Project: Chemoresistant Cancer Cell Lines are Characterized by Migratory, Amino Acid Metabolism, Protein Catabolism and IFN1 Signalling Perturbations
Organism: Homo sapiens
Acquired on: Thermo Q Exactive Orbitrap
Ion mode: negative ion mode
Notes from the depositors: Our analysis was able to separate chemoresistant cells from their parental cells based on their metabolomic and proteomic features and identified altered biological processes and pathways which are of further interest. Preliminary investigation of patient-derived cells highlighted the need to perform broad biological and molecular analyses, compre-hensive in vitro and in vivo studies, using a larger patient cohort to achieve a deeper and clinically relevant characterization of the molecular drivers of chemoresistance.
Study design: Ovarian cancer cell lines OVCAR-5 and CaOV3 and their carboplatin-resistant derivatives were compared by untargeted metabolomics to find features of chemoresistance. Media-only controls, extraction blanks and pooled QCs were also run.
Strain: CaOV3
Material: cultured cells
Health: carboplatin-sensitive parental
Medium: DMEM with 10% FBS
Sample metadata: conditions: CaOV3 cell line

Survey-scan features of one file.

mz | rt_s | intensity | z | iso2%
118.957 | 1026 | 3.6e6 | - | -
430.738 | 1026 | 2.5e6 | - | -
674.640 | 1026 | 1.9e6 | - | -
168.007 | 1026 | 1.1e6 | - | -
836.597 | 1026 | 6.1e5 | - | -
400.815 | 1027 | 3.2e6 | - | -
676.639 | 1027 | 1.1e6 | - | -
798.641 | 1027 | 9.2e5 | - | -
712.598 | 1027 | 7.9e5 | - | -
288.936 | 1027 | 7.0e5 | - | -
299.864 | 1027 | 5.8e5 | - | -
254.872 | 1028 | 4.5e6 | - | -
474.727 | 1028 | 3.0e6 | - | -
376.770 | 1028 | 2.7e6 | - | -
598.729 | 1028 | 2.6e6 | - | -
736.641 | 1028 | 1.5e6 | - | -
119.001 | 1028 | 1.2e6 | - | -
256.870 | 1028 | 1.1e6 | - | -
460.817 | 1028 | 6.6e5 | - | -
89.019 | 1028 | 6.5e5 | - | -
162.947 | 1029 | 4.3e6 | - | -
498.773 | 1029 | 4.3e6 | 1 | 43
200.903 | 1029 | 3.7e6 | - | -
698.685 | 1029 | 1.5e6 | - | -
700.684 | 1029 | 9.9e5 | - | -
440.770 | 1029 | 9.0e5 | - | -
538.727 | 1030 | 2.6e6 | 1 | -
512.683 | 1030 | 2.1e6 | - | -
162.953 | 1030 | 8.3e5 | - | -
146.046 | 1030 | 7.3e5 | - | -
242.895 | 1031 | 1.2e6 | - | -
200.056 | 1031 | 9.2e5 | - | -
97.984 | 1031 | 8.9e5 | - | -
91.028 | 1031 | 7.2e5 | - | -
294.825 | 1032 | 2.3e6 | - | -
130.032 | 1032 | 1.6e6 | - | -
600.728 | 1032 | 1.4e6 | - | -
326.892 | 1032 | 8.3e5 | - | -
478.951 | 1032 | 2.8e6 | 1 | 27
516.909 | 1032 | 1.4e6 | - | -
616.866 | 1032 | 1.0e6 | - | -
576.682 | 1032 | 9.4e5 | - | -
179.929 | 1032 | 5.6e5 | - | -
416.950 | 1033 | 1.4e6 | - | -
578.907 | 1033 | 8.0e5 | - | -
360.861 | 1034 | 3.7e6 | - | -
300.859 | 1034 | 3.1e6 | - | -
156.913 | 1034 | 1.8e6 | - | -
161.952 | 1034 | 1.6e6 | - | -
172.925 | 1034 | 1.1e6 | - | -
279.012 | 1035 | 4.1e6 | - | -
416.923 | 1035 | 9.8e5 | - | -
478.087 | 1035 | 9.2e5 | - | -
441.135 | 1035 | 7.4e5 | - | -
356.922 | 1035 | 5.9e5 | - | -
316.968 | 1036 | 3.7e6 | 1 | 15
272.978 | 1036 | 1.6e6 | - | -
354.923 | 1037 | 2.6e6 | - | -
516.876 | 1037 | 1.1e6 | - | -
516.044 | 1037 | 5.8e5 | - | -
359.119 | 1037 | 5.7e5 | - | -
261.001 | 1037 | 5.7e5 | - | -
440.131 | 1038 | 2.9e6 | - | -
456.878 | 1038 | 6.1e5 | - | -
219.562 | 1039 | 4.3e6 | 2 | -
217.011 | 1039 | 1.7e6 | - | -
454.879 | 1039 | 1.6e6 | - | -
554.833 | 1039 | 9.3e5 | - | -
325.045 | 1039 | 6.7e5 | - | -
337.023 | 1040 | 8.5e5 | - | -
750.966 | 1040 | 5.7e5 | - | -
306.569 | 1041 | 7.5e5 | - | -
324.046 | 1042 | 2.9e6 | 2 | -
739.496 | 1042 | 1.0e6 | - | -
677.053 | 1042 | 7.7e5 | 1 | -
762.966 | 1042 | 8.8e5 | 1 | 46
304.061 | 1042 | 5.5e5 | - | -
725.010 | 1043 | 4.3e6 | 1 | 34
336.025 | 1043 | 1.5e6 | 2 | -
531.912 | 1043 | 6.8e5 | - | -
530.913 | 1043 | 6.8e5 | - | -
673.056 | 1044 | 1.8e6 | 1 | 67
824.966 | 1044 | 1.2e6 | 1 | 45
711.012 | 1044 | 1.1e6 | 1 | 77
862.923 | 1044 | 7.5e5 | - | -
581.894 | 1044 | 6.2e5 | - | -
513.328 | 1045 | 2.0e6 | - | -
343.023 | 1045 | 1.0e6 | - | -
677.495 | 1045 | 7.9e5 | 1 | -
480.936 | 1045 | 5.6e5 | - | -
175.036 | 1046 | 1.2e6 | - | -
580.893 | 1046 | 7.4e5 | - | -
505.987 | 1046 | 6.7e5 | - | -
338.023 | 1046 | 6.3e5 | - | -
451.328 | 1047 | 2.4e6 | 1 | -
338.066 | 1047 | 7.2e5 | - | -
344.031 | 1048 | 6.0e5 | - | -
652.100 | 1048 | 5.5e5 | 1 | -
514.330 | 1050 | 7.2e5 | 1 | -
371.537 | 1052 | 1.0e6 | - | -
